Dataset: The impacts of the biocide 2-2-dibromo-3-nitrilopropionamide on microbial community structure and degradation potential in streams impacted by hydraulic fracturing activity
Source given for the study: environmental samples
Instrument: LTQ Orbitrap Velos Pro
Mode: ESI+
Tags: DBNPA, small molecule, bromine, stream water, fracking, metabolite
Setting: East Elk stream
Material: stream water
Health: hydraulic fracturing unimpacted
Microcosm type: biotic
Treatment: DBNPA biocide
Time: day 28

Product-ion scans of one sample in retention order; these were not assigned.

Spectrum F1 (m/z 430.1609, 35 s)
120.023   0.10 / 136.898   0.05 / 144.154   0.05 / 154.968   0.04 / 172.833   0.05 / 193.805   0.05 / 201.884   0.05 / 208.954   0.24 / 210.950   0.09 / 214.004   0.06 / 229.983   0.05 / 288.107   0.05 / 318.006   0.05 / 318.922   0.54 / 319.926   0.11 / 320.919   1.00 / 341.019   0.09 / 342.018   0.31 / 354.049   0.05 / 360.030   0.09 / 362.206   0.05 / 377.460   0.05 / 385.103   0.86 / 412.781   0.06 / 413.078   0.08

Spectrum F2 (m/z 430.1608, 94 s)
108.940   0.05 / 113.991   0.05 / 117.067   0.06 / 120.023   0.17 / 128.874   0.04 / 157.822   0.05 / 179.195   0.05 / 189.242   0.05 / 208.954   0.19 / 210.950   0.07 / 216.211   0.05 / 249.122   0.06 / 250.066   0.05 / 281.015   0.05 / 285.241   0.05 / 298.957   0.06 / 318.922   0.50 / 319.926   0.13 / 320.919   1.00 / 341.018   0.08 / 342.017   0.16 / 349.048   0.06 / 368.076   0.13 / 379.677   0.05 / 385.103   0.83 / 413.077   0.16

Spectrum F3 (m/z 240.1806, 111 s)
56.922   0.04 / 67.915   0.05 / 88.123   0.05 / 91.889   0.04 / 97.854   0.04 / 100.865   0.05 / 120.024   0.14 / 136.006   0.06 / 153.011   0.05 / 167.923   0.05 / 173.060   0.05 / 180.206   0.04 / 193.959   0.06 / 195.123   0.44 / 222.958   0.06 / 222.993   1.00 / 223.977   0.41

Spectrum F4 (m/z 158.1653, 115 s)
106.992   0.03 / 113.060   0.10 / 114.091   0.40 / 140.107   1.00

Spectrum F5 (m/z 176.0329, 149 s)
136.006   0.03 / 146.035   1.00 / 148.039   0.06 / 164.045   0.43 / 174.041   0.87

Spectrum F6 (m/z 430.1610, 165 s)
120.023   0.17 / 157.993   0.05 / 161.003   0.05 / 176.841   0.05 / 208.953   0.22 / 213.864   0.06 / 229.260   0.06 / 232.759   0.06 / 268.310   0.04 / 318.922   0.52 / 319.925   0.13 / 320.919   0.99 / 341.018   0.10 / 342.017   0.22 / 368.077   0.11 / 384.328   0.05 / 385.103   1.00 / 413.076   0.16 / 417.823   0.05

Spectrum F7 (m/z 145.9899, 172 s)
54.902   0.04 / 62.075   0.04 / 69.052   0.04 / 88.978   0.05 / 96.892   0.04 / 99.984   0.09 / 105.010   0.05 / 105.936   0.04 / 107.097   0.05 / 107.128   0.04 / 117.959   0.09 / 117.995   1.00 / 118.019   0.29 / 118.140   0.04 / 120.024   0.28 / 128.046   0.06 / 129.023   0.16 / 129.102   0.33 / 136.006   0.12

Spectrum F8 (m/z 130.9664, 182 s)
112.956   1.00 / 120.024   0.28 / 130.966   0.59

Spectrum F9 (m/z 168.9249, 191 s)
120.024   1.00 / 123.081   0.04 / 125.974   0.61 / 127.039   0.03 / 138.034   0.06 / 139.953   0.04 / 149.907   0.04 / 150.914   0.11 / 151.075   0.04 / 168.925   0.97

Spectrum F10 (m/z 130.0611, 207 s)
51.970   0.04 / 58.967   0.04 / 72.937   0.05 / 75.001   0.04 / 85.066   0.05 / 85.969   0.06 / 94.949   0.05 / 111.966   0.04 / 112.051   0.18 / 112.956   1.00 / 113.058   0.09 / 120.024   0.29

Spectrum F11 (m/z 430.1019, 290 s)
173.189   0.06 / 230.861   0.06 / 268.885   0.07 / 306.272   0.06 / 315.189   0.05 / 318.018   0.06 / 318.923   0.12 / 320.920   0.21 / 322.776   0.06 / 331.797   0.38 / 342.016   0.13 / 347.849   0.20 / 360.028   0.07 / 384.766   1.00 / 385.103   0.80 / 385.772   0.08 / 402.776   0.35

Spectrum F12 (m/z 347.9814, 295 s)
249.873   1.00 / 250.005   0.56 / 267.883   0.55 / 302.924   0.05 / 329.839   0.13

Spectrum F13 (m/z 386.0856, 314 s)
350.066   0.12 / 368.077   1.00 / 369.080   0.29

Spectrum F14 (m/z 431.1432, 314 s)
320.919   0.04 / 352.866   0.03 / 370.876   0.05 / 386.088   0.11 / 387.091   1.00 / 388.823   0.03 / 414.062   0.18

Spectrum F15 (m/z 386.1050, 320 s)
350.066   0.11 / 368.077   1.00 / 369.080   0.17

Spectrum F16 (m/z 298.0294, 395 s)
70.963   0.03 / 88.862   0.04 / 92.105   0.03 / 121.949   0.03 / 140.070   0.12 / 147.064   0.03 / 156.802   0.04 / 207.055   0.03 / 213.149   0.03 / 217.981   0.06 / 218.989   1.00 / 231.220   0.03 / 239.952   0.03 / 242.724   0.04 / 247.233   0.03 / 253.128   0.07 / 253.165   0.09 / 269.859   0.07 / 279.897   0.35 / 280.873   0.33 / 294.286   0.04

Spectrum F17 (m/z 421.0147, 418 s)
193.029   0.03 / 233.127   0.13 / 235.123   0.05 / 313.053   0.08 / 331.031   0.09 / 332.968   1.00 / 333.018   0.13 / 350.979   0.16 / 351.028   0.03 / 374.924   0.13 / 375.023   0.03 / 375.076   0.11 / 376.938   0.08 / 377.823   0.24 / 391.102   0.07 / 403.024   0.04 / 403.067   0.48

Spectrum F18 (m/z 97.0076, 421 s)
60.986   0.04 / 78.997   1.00 / 97.008   0.11

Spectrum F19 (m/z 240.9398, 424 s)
120.024   0.89 / 138.034   0.14 / 172.030   0.04 / 212.927   0.05 / 214.040   0.11 / 222.929   1.00 / 223.867   0.03 / 240.940   0.87

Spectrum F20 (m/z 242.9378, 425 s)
120.024   0.44 / 138.034   0.06 / 172.030   0.04 / 224.927   1.00 / 242.938   0.86

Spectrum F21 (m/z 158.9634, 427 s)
106.992   0.03 / 118.008   0.06 / 120.024   0.39 / 132.024   0.08 / 136.019   0.03 / 138.034   0.05 / 140.953   1.00 / 150.034   0.03 / 158.963   0.95

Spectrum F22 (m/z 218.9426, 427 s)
120.024   0.79 / 138.034   0.11 / 175.030   0.02 / 200.025   0.04 / 200.920   0.16 / 200.932   0.65 / 218.943   1.00

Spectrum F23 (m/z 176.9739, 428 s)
120.024   1.00 / 131.003   0.03 / 138.034   0.13 / 149.014   0.10 / 158.998   0.04 / 159.035   0.05 / 161.014   0.07

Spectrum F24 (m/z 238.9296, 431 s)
120.024   0.64 / 138.034   0.03 / 197.901   0.08 / 211.990   0.11 / 215.912   0.04 / 220.919   1.00 / 220.990   0.08 / 238.930   0.90

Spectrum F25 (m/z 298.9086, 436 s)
120.024   0.14 / 280.898   0.61 / 298.909   1.00

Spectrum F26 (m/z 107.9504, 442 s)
78.997   0.32 / 89.940   1.00 / 93.070   0.03 / 97.008   0.03

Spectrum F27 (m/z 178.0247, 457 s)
102.997   0.04 / 120.024   1.00 / 134.003   0.08 / 138.034   0.06 / 146.035   0.41 / 159.982   0.04 / 164.046   0.16 / 174.041   0.32 / 178.025   0.15

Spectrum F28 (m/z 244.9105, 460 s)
85.076   0.17 / 120.024   0.11 / 163.994   0.96 / 165.992   1.00 / 224.985   0.13 / 226.923   0.10 / 226.989   0.03 / 227.884   0.08 / 227.973   0.03 / 242.996   0.04

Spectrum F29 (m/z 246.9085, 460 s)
85.076   0.08 / 120.024   0.11 / 165.992   1.00 / 228.927   0.07 / 229.882   0.04 / 230.043   0.04

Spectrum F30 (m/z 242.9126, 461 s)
85.076   0.08 / 120.024   0.11 / 163.994   1.00 / 224.927   0.58 / 224.993   0.07 / 225.886   0.04 / 225.977   0.09
